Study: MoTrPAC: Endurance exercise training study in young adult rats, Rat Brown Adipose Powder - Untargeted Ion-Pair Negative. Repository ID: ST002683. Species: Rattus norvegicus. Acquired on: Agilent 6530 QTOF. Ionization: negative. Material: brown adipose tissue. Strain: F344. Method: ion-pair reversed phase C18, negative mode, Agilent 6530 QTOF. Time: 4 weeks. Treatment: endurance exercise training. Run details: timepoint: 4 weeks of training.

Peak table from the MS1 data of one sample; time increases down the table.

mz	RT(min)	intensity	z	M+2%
1001.563	14.96	5.2e3	1	-
1128.588	14.96	5.2e3	1	-
953.493	14.96	4.4e3	1	-
945.232	14.96	3.8e3	1	-
682.282	14.96	3.8e3	-	-
740.257	14.96	2.9e3	-	-
870.522	14.96	2.6e3	-	-
1023.546	14.96	2.4e3	-	-
1113.633	14.96	2.4e3	-	-
422.328	14.96	2.3e3	-	-
1114.622	14.98	1.2e4	1	-
1148.653	14.98	1.1e4	1	20
455.269	14.98	1.0e4	1	-
860.254	14.98	8.6e3	1	11
687.325	14.98	7.5e3	1	-
446.287	14.98	6.4e3	-	-
684.350	14.98	6.1e3	1	-
275.202	14.98	3.6e3	-	-
383.291	14.98	3.0e3	-	-
854.502	14.98	2.5e3	1	-
463.306	14.98	2.5e3	-	-
996.177	14.98	2.3e3	-	-
1030.209	14.98	2.3e3	-	-
653.292	15.00	1.1e4	1	-
655.422	15.00	9.7e3	1	-
557.364	15.00	8.3e3	1	-
543.312	15.00	8.2e3	-	-
826.223	15.00	5.5e3	1	-
546.284	15.00	4.9e3	-	-
1143.586	15.00	4.3e3	-	-
1104.587	15.00	4.1e3	1	-
620.360	15.00	3.2e3	-	-
911.201	15.00	3.0e3	-	-
646.234	15.01	7.0e3	-	-
1175.600	15.01	5.9e3	1	-
499.296	15.01	5.4e3	-	-
1165.567	15.01	3.5e3	1	-
1121.678	15.01	2.7e3	1	-
587.347	15.01	2.4e3	-	-
758.423	15.03	7.6e3	1	-
1097.680	15.03	7.5e3	1	-
1080.589	15.03	5.8e3	1	-
504.309	15.03	5.3e3	1	-
731.210	15.03	3.4e3	-	-
540.334	15.03	3.3e3	-	-
748.303	15.03	3.2e3	-	-
559.289	15.03	2.5e3	-	-
554.302	15.03	2.4e3	-	-
830.501	15.05	3.9e3	1	-
356.205	15.05	3.1e3	-	-
816.486	15.05	2.5e3	-	-
496.268	15.06	1.1e4	-	-
921.231	15.06	1.1e4	1	11
858.531	15.06	7.7e3	1	-
1006.208	15.06	6.5e3	1	-
447.215	15.06	5.4e3	-	-
1091.186	15.06	4.6e3	1	-
497.263	15.06	2.9e3	-	-
943.509	15.06	2.9e3	1	-
333.204	15.06	2.6e3	-	-
1176.162	15.06	2.3e3	-	-
604.361	15.08	1.1e4	-	-
433.236	15.08	8.5e3	1	-
472.302	15.08	7.9e3	1	-
1050.319	15.08	7.8e3	1	-
679.306	15.08	6.3e3	1	44
608.343	15.08	5.4e3	1	-
1116.636	15.08	5.4e3	1	27
496.231	15.08	5.2e3	-	-
975.498	15.08	3.5e3	-	-
409.307	15.08	3.2e3	-	-
767.260	15.10	1.3e4	1	-
852.237	15.10	8.0e3	1	-
568.252	15.10	5.7e3	-	-
937.214	15.10	5.4e3	1	-
611.272	15.10	4.8e3	-	-
1022.192	15.10	3.0e3	-	-
648.337	15.10	2.8e3	-	-
1107.169	15.10	2.4e3	-	-
564.342	15.10	2.3e3	-	-
307.194	15.11	1.0e4	1	-
628.361	15.11	8.0e3	1	-
647.320	15.11	7.6e3	-	-
405.261	15.11	3.5e3	1	-
569.320	15.11	3.2e3	-	-
464.279	15.11	3.1e3	-	-
425.181	15.11	3.0e3	-	-
471.264	15.11	2.3e3	-	-
573.423	15.13	5.9e3	1	-
639.326	15.13	5.2e3	-	-
636.352	15.13	4.8e3	-	-
834.533	15.13	4.2e3	1	-
1076.652	15.13	3.9e3	1	-
765.467	15.13	3.5e3	-	-
680.363	15.13	3.3e3	1	-
806.501	15.13	2.7e3	-	-
1161.628	15.13	2.3e3	-	-
897.231	15.15	1.1e4	1	-
982.208	15.15	7.0e3	-	-
1052.650	15.15	5.7e3	1	-
